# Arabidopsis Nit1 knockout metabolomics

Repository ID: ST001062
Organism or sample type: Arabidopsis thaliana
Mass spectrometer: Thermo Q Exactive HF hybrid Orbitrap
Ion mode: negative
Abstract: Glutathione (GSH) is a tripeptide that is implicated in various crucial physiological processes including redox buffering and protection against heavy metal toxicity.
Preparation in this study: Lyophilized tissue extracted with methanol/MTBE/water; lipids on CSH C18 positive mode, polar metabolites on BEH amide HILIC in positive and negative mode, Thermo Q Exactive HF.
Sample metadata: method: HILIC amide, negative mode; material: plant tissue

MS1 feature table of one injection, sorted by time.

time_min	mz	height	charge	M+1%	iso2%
10.00	165.0396	3.0e5	-	-	-
10.01	100.9325	4.4e5	-	-	-
10.01	324.1055	3.0e5	1	15	-
10.01	164.9632	2.8e5	-	-	-
10.01	132.0292	2.7e5	-	-	-
10.01	173.9254	2.7e5	-	-	-
10.01	302.1361	1.5e6	1	13	-
10.01	279.9206	6.4e5	-	-	-
10.01	165.9392	4.8e5	1	9	42
10.01	148.9681	4.6e5	-	-	-
10.01	284.1255	2.3e5	-	-	-
10.02	281.9178	3.6e5	1	25	22
10.02	310.9338	2.4e5	-	-	-
10.04	182.9295	1.0e6	-	-	-
10.04	133.0132	6.2e5	-	-	-
10.04	323.9298	4.4e5	-	-	-
10.04	209.9592	2.3e5	-	-	-
10.05	91.0025	2.2e6	-	-	-
10.06	254.0155	4.7e5	-	-	-
10.06	112.9845	4.1e5	-	-	-
10.06	96.9684	2.2e5	-	-	-
10.07	184.9267	4.6e5	-	-	-
10.07	215.8799	3.2e5	-	-	-
10.09	128.0343	1.9e6	-	-	-
10.09	240.9021	1.0e6	-	-	-
10.09	213.8828	7.4e5	-	-	-
10.09	112.9845	4.3e5	-	-	-
10.10	114.9876	1.3e6	-	-	-
10.11	164.9342	2.8e5	-	-	-
10.11	214.8797	2.3e6	-	-	-
10.11	241.8990	2.0e6	-	-	-
10.11	187.8605	1.1e6	-	-	-
10.11	224.9086	7.6e5	-	-	-
10.11	133.0132	7.0e5	1	5	-
10.11	189.8576	6.4e5	1	8	16
10.11	216.8766	6.2e5	-	-	-
10.11	243.8992	5.2e5	-	-	-
10.11	195.8547	4.5e5	-	-	-
10.11	197.8518	4.4e5	-	-	-
10.11	168.8864	3.3e5	-	-	-
